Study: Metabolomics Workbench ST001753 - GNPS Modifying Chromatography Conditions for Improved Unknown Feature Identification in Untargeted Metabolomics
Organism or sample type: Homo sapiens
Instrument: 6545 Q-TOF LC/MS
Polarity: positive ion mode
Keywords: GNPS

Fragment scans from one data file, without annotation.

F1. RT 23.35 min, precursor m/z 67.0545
strong (>30%): 40.0186
medium (5-30%): 41.0714 65.0365 67.0540
weak (<5%): 41.0385

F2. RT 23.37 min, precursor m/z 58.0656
strong (>30%): 42.0345 43.0426
medium (5-30%): 58.0649

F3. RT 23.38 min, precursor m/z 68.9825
strong (>30%): 42.0353
medium (5-30%): 41.0379

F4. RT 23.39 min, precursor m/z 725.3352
strong (>30%): 431.1750 516.2670 544.2603 725.3325
medium (5-30%): 86.0954 156.0533 201.1225 229.1174 241.0473 243.1302 270.1401 316.1454 317.1589 318.0910 344.1327 403.1776 404.1749 413.1646 526.2520 622.2313 707.3181 708.2717 717.3862 718.7465
weak (<5%): 141.1045 227.1719 272.1279 272.2429 385.1670 479.2025 482.2393 516.9376 545.2635 550.2058 601.6976 680.3989

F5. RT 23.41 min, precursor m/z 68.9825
strong (>30%): 40.9875 54.0337 65.9662
medium (5-30%): 41.0383 42.0348
weak (<5%): 54.0563

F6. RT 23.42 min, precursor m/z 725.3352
strong (>30%): 431.1725 544.2596 725.3327
medium (5-30%): 85.0399 86.0972 136.0764 158.0595 227.1705 229.1155 283.1114 295.1645 296.1060 300.0760 316.1462 318.0861 413.1614 497.2238 499.2437 514.8752 516.2650 526.2367 545.2591 635.2148 640.2786 647.1123 655.8753 680.3679 701.2217 707.3126
weak (<5%): 272.1314 297.1807 498.2498 646.1570 661.2599 690.2957 717.3683

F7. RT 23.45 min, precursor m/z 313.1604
strong (>30%): 95.0452 120.0790 181.0808
medium (5-30%): 51.9398 55.0563 58.9618 60.0438 80.0234 117.0560 123.0423 125.0196 133.0817 136.0855 138.0623 149.0217 157.0836 166.0152 170.8650 179.0578 179.1176 181.1313 183.0615 184.0931 195.0921 196.1254 222.1073 224.0753 226.1056 237.1035 240.8865 244.0419 254.8617 255.0450 265.1484 281.1007 288.0894

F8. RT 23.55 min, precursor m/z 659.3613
strong (>30%): 227.1020 340.1815 459.2393 540.2988
medium (5-30%): 62.0600 116.0691 131.0759 199.1082 228.1739 235.0455 284.1512 326.1756 341.1418 386.9891 460.2460 472.2425 483.6713 512.2758 522.2831 541.3078 623.3552 636.3084 641.3511 659.3554
weak (<5%): 201.1243 233.1393 423.2281 495.3078 512.3061 514.8328 523.2971 544.0341 544.2865 550.5405 612.6456 629.3540

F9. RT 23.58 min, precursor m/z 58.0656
strong (>30%): 42.0341 43.0427
medium (5-30%): 56.0483 58.0655

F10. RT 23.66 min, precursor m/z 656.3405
strong (>30%): 656.3405
medium (5-30%): 85.0853 394.2191 501.2563 513.2841 528.2502 559.2836 582.1456 632.0872
weak (<5%): 70.0649 84.0777 159.1142 189.0495 232.7810 298.1177 360.7826 366.2183 427.1955 465.9722 470.8659 481.2647 482.0452 505.2483 522.2727 525.1288 540.2665 544.2831 547.7383 548.2384 550.1347 576.2413 585.0076 611.1506 621.3011 638.3343 638.3530

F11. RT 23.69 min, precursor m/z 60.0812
strong (>30%): 43.0191 44.0504
medium (5-30%): 45.0582 60.0813

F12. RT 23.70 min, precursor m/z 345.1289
strong (>30%): 178.0312
medium (5-30%): 58.0662 112.0980 113.0062 125.0242 143.0002 150.0360 176.0950 224.9093 258.0262
weak (<5%): 61.0487 70.0648 93.9756 111.0881 113.0207 121.0969 123.0413 126.9448 154.0201 158.0140 162.0743 169.1242 175.9361 181.0767 183.0616 185.0050 199.0168 199.1285 212.0094 214.9208 219.1008 242.9993 253.1056 270.7928 314.0699 328.1410
